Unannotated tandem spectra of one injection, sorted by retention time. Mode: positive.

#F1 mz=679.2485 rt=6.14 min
# +++ >40%
167.1122; 261.1452; 274.9768; 317.1847; 336.2522; 337.1031; 343.2618; 365.1365; 393.9752; 409.1924; 418.3148; 499.3596; 632.2949; 659.4385

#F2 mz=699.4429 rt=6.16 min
# ++ 10-40%
95.0862; 151.0428; 175.1210; 365.1325; 371.1383; 399.1840; 401.2729; 528.9583; 547.3070; 605.4183; 657.0463; 666.3633; 681.3997
# +++ >40%
699.4442

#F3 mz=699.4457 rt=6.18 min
# ++ 10-40%
246.1961; 269.1274; 331.2080; 337.1861; 364.1441; 368.8785; 377.2335; 399.1693; 399.2038; 507.2984; 524.7197; 632.3600; 697.5724
# +++ >40%
699.4436

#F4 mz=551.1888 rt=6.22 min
# +++ >40%
132.9880; 149.0580; 150.0604; 193.0826; 245.1367; 256.9283; 307.2409; 325.2546; 338.0518; 349.1468; 385.1199; 438.1836; 455.3262; 495.3697

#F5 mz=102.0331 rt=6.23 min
# +++ >40%
88.0242; 97.0248

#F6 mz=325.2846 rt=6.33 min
# + <10%
308.2799
# ++ 10-40%
120.1041; 285.2839; 286.2383; 286.8777; 289.2023; 289.2327; 307.2580
# +++ >40%
115.0849; 122.0707; 141.0878; 165.1289; 310.3090; 325.2820

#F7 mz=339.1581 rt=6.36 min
# + <10%
241.1441
# ++ 10-40%
142.9382; 185.0414; 228.1816; 245.0620; 295.2515; 296.3011; 337.1021
# +++ >40%
339.1590

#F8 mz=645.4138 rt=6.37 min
# ++ 10-40%
110.0036; 141.0880; 155.1134; 177.1077; 203.1778; 243.1766; 309.2163; 318.1815; 338.0006; 365.1283; 365.2868; 429.2412; 439.8705
# +++ >40%
317.1734

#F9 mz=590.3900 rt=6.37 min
# +++ >40%
89.0629; 97.0640; 124.0822; 166.1038; 175.0948; 193.1518; 221.1415; 291.2322; 295.6957; 301.1641; 339.1602; 537.3170; 584.7243; 590.3937

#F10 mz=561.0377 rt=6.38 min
# +++ >40%
89.0581; 102.0684; 125.0985; 127.1480; 133.0860; 175.0923; 210.1249; 223.2003; 247.2036; 383.2109; 417.2830; 432.3359; 468.3734; 499.3777

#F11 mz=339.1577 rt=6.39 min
# + <10%
318.9789
# ++ 10-40%
141.1258; 220.8750; 245.2457; 306.0018
# +++ >40%
142.9446; 293.8664; 303.8565; 337.1023; 339.1568

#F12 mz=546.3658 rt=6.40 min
# +++ >40%
121.0823; 133.0853; 178.1251; 193.1242; 201.1682; 221.1372; 252.1646; 254.1478; 283.2365; 374.7550; 417.2870; 440.7634; 540.6818; 543.9827

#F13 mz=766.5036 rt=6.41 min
# +++ >40%
89.0611; 140.0721; 146.0999; 155.1110; 177.1209; 221.1409; 268.1239; 291.2196; 315.2088; 451.2311; 455.3051; 638.3882; 758.4892; 766.5103

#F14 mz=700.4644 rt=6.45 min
# ++ 10-40%
89.0611; 133.0854; 168.1082; 175.1158; 221.1497; 248.2165; 269.1599; 282.1734; 361.7316; 629.3801; 691.9358; 692.6193; 697.4261
# +++ >40%
700.4633

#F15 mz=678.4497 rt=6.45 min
# +++ >40%
89.0607; 117.0903; 121.0604; 133.0819; 146.0926; 165.0945; 247.2053; 295.6854; 299.1790; 330.7377; 365.1296; 669.9456; 670.9402; 678.4567

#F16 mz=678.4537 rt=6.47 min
# ++ 10-40%
235.1374; 475.3287; 475.3596; 476.3356; 597.2479; 670.4303
# +++ >40%
239.1334; 255.1659; 275.1530; 291.2344; 293.1599; 439.3098; 457.3188; 678.4525

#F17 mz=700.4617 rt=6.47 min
# +++ >40%
142.0979; 170.9969; 177.1150; 229.1344; 269.1664; 299.2049; 316.1940; 405.2649; 600.4616; 605.4200; 697.4243; 698.4354; 698.4768; 700.4591

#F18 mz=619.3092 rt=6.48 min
# ++ 10-40%
177.1128; 240.9866; 245.1521; 265.0629; 280.0900; 293.2078; 295.2001; 321.2427; 429.2698; 551.3465; 589.3842; 617.0662
# +++ >40%
499.3543; 619.3162

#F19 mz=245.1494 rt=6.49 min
# + <10%
184.7737
# ++ 10-40%
85.0639; 229.0893
# +++ >40%
245.1475

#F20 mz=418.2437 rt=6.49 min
# ++ 10-40%
108.0420; 159.0299; 169.0134; 299.1535; 308.9925; 383.2105
# +++ >40%
141.0177; 187.0220; 197.0142; 215.0199; 271.0833; 327.1426; 401.2159; 402.2199

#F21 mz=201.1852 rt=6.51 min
# + <10%
131.1009
# ++ 10-40%
90.0637; 155.9761; 183.1747
# +++ >40%
96.9406; 116.0046; 159.1351; 201.1881

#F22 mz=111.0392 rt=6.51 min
# ++ 10-40%
85.5210; 89.5061; 108.5322; 109.5140
# +++ >40%
88.0228; 88.5233; 90.5032; 98.5115; 99.5330; 100.5117

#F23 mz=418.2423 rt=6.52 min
# ++ 10-40%
140.0719; 187.0228; 188.0266; 216.0209; 240.9186; 298.3198; 299.1891; 357.8474; 401.1492; 416.3769
# +++ >40%
159.0270; 271.0808; 297.2747; 402.2170

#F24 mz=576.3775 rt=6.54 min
# +++ >40%
125.1050; 127.1097; 135.1145; 140.0507; 181.0927; 189.1252; 227.1286; 255.1815; 353.2069; 371.2402; 397.2272; 415.2327; 499.3553; 541.3369

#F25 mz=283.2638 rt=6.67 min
# +++ >40%
99.1195; 113.1258; 125.0984; 140.1803; 143.1069; 146.9999; 153.0971; 195.1905; 204.9242; 210.1852; 216.9277; 248.2401; 265.2494; 267.1643

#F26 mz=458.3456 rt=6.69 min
# +++ >40%
111.0841; 133.0910; 181.1570; 187.1457; 214.9033; 217.1561; 281.2524; 315.1778; 323.2569; 341.2426; 422.1942; 441.3211; 442.3428; 458.3423

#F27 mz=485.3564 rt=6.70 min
# ++ 10-40%
230.1586; 335.7710; 353.2332; 384.7491; 402.2689
# +++ >40%
89.0593; 133.0858; 146.0925; 161.0972; 177.1087; 274.2321; 314.2386; 477.3415; 485.3598

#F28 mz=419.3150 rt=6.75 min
# ++ 10-40%
169.1923; 265.1598; 319.1914; 326.7099; 385.3045
# +++ >40%
124.0798; 133.0860; 177.1141; 289.2056; 318.2003; 322.1568; 329.1912; 411.3139; 411.7898

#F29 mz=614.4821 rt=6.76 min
# ++ 10-40%
89.0572; 111.1189; 133.0854; 177.1097; 209.1487; 254.8577; 320.7596; 349.8115; 355.9507; 371.2222; 429.2694; 567.3499; 598.4681
# +++ >40%
614.4910

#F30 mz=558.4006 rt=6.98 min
# ++ 10-40%
146.0854; 276.1614; 387.2253; 550.9078; 552.8596
# +++ >40%
117.0885; 177.1138; 243.1578; 429.2657; 450.3004; 549.8901; 550.3881; 556.4287; 558.4008

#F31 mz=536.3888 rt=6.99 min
# +++ >40%
89.0604; 127.1479; 131.0760; 227.2426; 243.1517; 254.1380; 265.1665; 289.9737; 436.7708; 520.3704; 527.8809; 528.8699; 533.3984; 536.3885

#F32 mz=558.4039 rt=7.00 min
# +++ >40%
111.1176; 131.0691; 133.0857; 177.1073; 178.9670; 205.0721; 229.1405; 235.2045; 451.3261; 495.3649; 528.3777; 539.4801; 549.8968; 556.7839

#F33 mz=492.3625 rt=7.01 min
# ++ 10-40%
188.1015; 210.1269; 320.7478; 490.2017
# +++ >40%
89.0576; 101.0646; 133.0859; 177.1172; 384.2280; 475.3286; 483.8479; 484.3478; 484.8524; 486.3285

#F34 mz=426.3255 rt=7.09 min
# ++ 10-40%
324.3303; 329.1863
# +++ >40%
89.0608; 133.0852; 151.1259; 166.0911; 177.1148; 199.1266; 221.1379; 265.1642; 311.2989; 318.1970; 347.3150; 417.8063

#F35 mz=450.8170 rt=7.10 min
# ++ 10-40%
89.0610; 97.0993; 102.0684; 177.1101; 192.1364; 199.1263; 221.1379; 309.1884; 335.2105; 349.2285; 383.1484; 440.3209
# +++ >40%
351.2039; 369.2976

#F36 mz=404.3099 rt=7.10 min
# +++ >40%
85.0969; 89.0608; 102.0664; 173.0804; 188.1071; 210.1421; 283.2598; 296.1823; 296.2532; 296.6946; 297.1828; 307.1817; 391.3007; 396.3129

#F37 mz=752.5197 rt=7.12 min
# + <10%
133.0873; 165.0830; 266.0898; 278.1969; 298.7389; 349.2320; 465.2204; 525.1702; 748.2669; 750.4926; 750.5773
# ++ 10-40%
177.1088; 748.5747
# +++ >40%
752.5233

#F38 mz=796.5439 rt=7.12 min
# ++ 10-40%
109.1005; 423.3551; 525.2021; 667.4003; 731.3376; 778.5408
# +++ >40%
241.2551; 607.3469; 679.4770; 707.5994; 790.2606; 792.5871; 793.4100; 796.5468

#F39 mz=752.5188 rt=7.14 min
# ++ 10-40%
83.0190; 149.1284; 163.1499; 222.1113; 349.7707; 350.2839; 351.2371; 357.8850; 367.1848; 398.1963; 527.1078; 571.1301; 576.6830
# +++ >40%
752.5208

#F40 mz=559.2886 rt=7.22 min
# + <10%
113.1088; 121.1040; 173.1299; 235.1983; 317.2093; 349.3619; 439.3401; 479.4078; 481.3380; 489.3217; 525.3340; 541.3619; 542.5005
# +++ >40%
559.2892

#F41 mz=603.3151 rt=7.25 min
# ++ 10-40%
90.0619; 93.0712; 120.9903; 133.0898; 195.0710; 204.1111; 294.2036; 327.7581; 344.2237; 351.1963; 443.3445; 483.3737; 506.0899
# +++ >40%
603.3123

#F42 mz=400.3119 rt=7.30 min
# + <10%
115.0943; 267.2617; 310.3042; 321.1943; 342.9929
# ++ 10-40%
114.0930; 183.1559; 213.1409; 233.0873; 284.9215; 285.0020; 300.0873; 305.8033
# +++ >40%
400.3109

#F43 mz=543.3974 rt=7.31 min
# ++ 10-40%
124.0799; 285.1833; 453.2455; 537.3869
# +++ >40%
89.0595; 102.0663; 133.0874; 142.0885; 188.1015; 491.4702; 534.8895; 535.3804; 541.4766; 543.3988

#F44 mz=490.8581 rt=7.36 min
# +++ >40%
89.0581; 108.0915; 111.0715; 124.0754; 129.0513; 150.1133; 221.1495; 263.2179; 287.1876; 353.2764; 365.2561; 384.2464; 425.1402; 475.3380

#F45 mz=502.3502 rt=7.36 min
# +++ >40%
85.1170; 133.0831; 134.0882; 167.1018; 215.0578; 247.1543; 295.2068; 297.1398; 328.6764; 379.2357; 384.7439; 395.2149; 482.8482; 493.8571

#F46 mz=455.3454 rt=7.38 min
# ++ 10-40%
85.0993; 133.0862; 197.2317; 331.2040
# +++ >40%
89.0610; 134.0917; 177.1114; 340.7055; 348.7200; 351.2017; 446.8321; 447.3279; 447.8308; 449.3139

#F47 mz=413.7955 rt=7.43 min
# +++ >40%
82.9484; 89.0619; 133.0888; 134.0881; 175.1034; 210.1158; 243.1483; 283.1991; 296.6841; 296.8587; 307.1629; 307.2126; 381.2940; 406.2850

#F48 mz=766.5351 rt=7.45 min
# + <10%
113.1384; 133.0818; 156.1797; 223.8747; 433.1913; 442.3961; 477.4294; 578.4603; 763.5207; 763.6010; 764.5956
# ++ 10-40%
745.5527; 763.5780
# +++ >40%
766.5333

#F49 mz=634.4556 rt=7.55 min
# +++ >40%
89.0554; 111.1156; 235.2076; 242.2535; 273.1197; 298.2856; 317.1669; 413.4215; 524.8332; 589.1188; 597.4083; 599.4557; 604.2937; 632.2797

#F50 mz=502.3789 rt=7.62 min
# ++ 10-40%
95.0861; 153.1240; 219.1466; 255.2609; 297.2355; 380.2000; 405.7609; 406.3578; 417.2334; 451.2961; 469.3539; 489.3698
# +++ >40%
325.2720; 502.3798

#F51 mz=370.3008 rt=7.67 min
# ++ 10-40%
103.0851; 203.1353; 218.1475; 260.8176; 282.1833; 302.2159; 309.8737; 313.2318; 317.2838; 324.3194; 336.3032; 346.1739; 368.4203
# +++ >40%
370.3016

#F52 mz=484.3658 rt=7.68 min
# ++ 10-40%
85.1005; 102.0723; 221.1324
# +++ >40%
89.0613; 133.0863; 177.1111; 188.1028; 243.1482; 362.2210; 370.7373; 373.2144; 475.8546; 476.3501; 478.3302

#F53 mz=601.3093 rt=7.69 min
# ++ 10-40%
89.0590; 127.1480; 133.0885; 177.1180; 274.3374; 313.2139; 315.0986; 370.1258; 527.2263; 581.4771; 598.4828; 598.5120; 599.4785
# +++ >40%
601.3157

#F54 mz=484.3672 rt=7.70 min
# +++ >40%
111.0774; 133.0836; 177.1189; 221.1523; 295.6884; 337.2549; 362.2165; 362.7234; 370.7307; 373.2130; 419.2336; 465.4043; 476.3583; 476.8416

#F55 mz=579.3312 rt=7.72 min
# +++ >40%
170.9900; 180.9868; 185.0465; 188.9884; 216.9873; 234.9971; 237.0493; 262.9959; 293.1165; 319.8593; 449.1909; 452.7415; 455.2533; 579.3295

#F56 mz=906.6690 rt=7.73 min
# ++ 10-40%
97.1040; 117.0919; 133.0836; 161.1147; 177.1168; 251.0447; 299.3057; 312.8374; 318.7298; 461.2067; 537.1548; 834.5424; 884.2359
# +++ >40%
906.6700

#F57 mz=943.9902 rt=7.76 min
# ++ 10-40%
184.8817; 209.1229; 370.8622; 437.2430; 456.2302; 479.3554; 503.2626; 527.6921; 586.9491; 589.3162; 780.5772; 937.5751
# +++ >40%
408.9909; 943.9916

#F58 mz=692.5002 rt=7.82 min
# + <10%
124.0843; 127.1524; 155.1777; 168.0462; 178.1236; 208.9132; 337.0983; 341.7716; 418.2617; 621.4590; 671.5381; 688.5369; 689.5493
# +++ >40%
692.5008

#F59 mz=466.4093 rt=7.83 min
# ++ 10-40%
149.0678; 177.1180; 205.1632; 239.1512; 263.1858; 303.2258; 315.3038; 359.3106; 377.2100; 381.3253; 423.1629; 450.3920
# +++ >40%
449.3820; 466.4036

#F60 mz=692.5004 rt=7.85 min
# ++ 10-40%
108.0399; 134.0883; 140.0673; 215.1279; 218.9322; 395.7884; 414.2709; 433.7256; 628.4466; 632.3798; 657.9435; 663.4160; 690.4323
# +++ >40%
692.4977

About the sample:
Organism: Homo sapiens
Mass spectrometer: maXis
Sample: treatment: common beauty products applied; clinical group: healthy; time: week 6.5; material: skin swab, Foot; method: C18 positive ESI, maXis Q-TOF
Project: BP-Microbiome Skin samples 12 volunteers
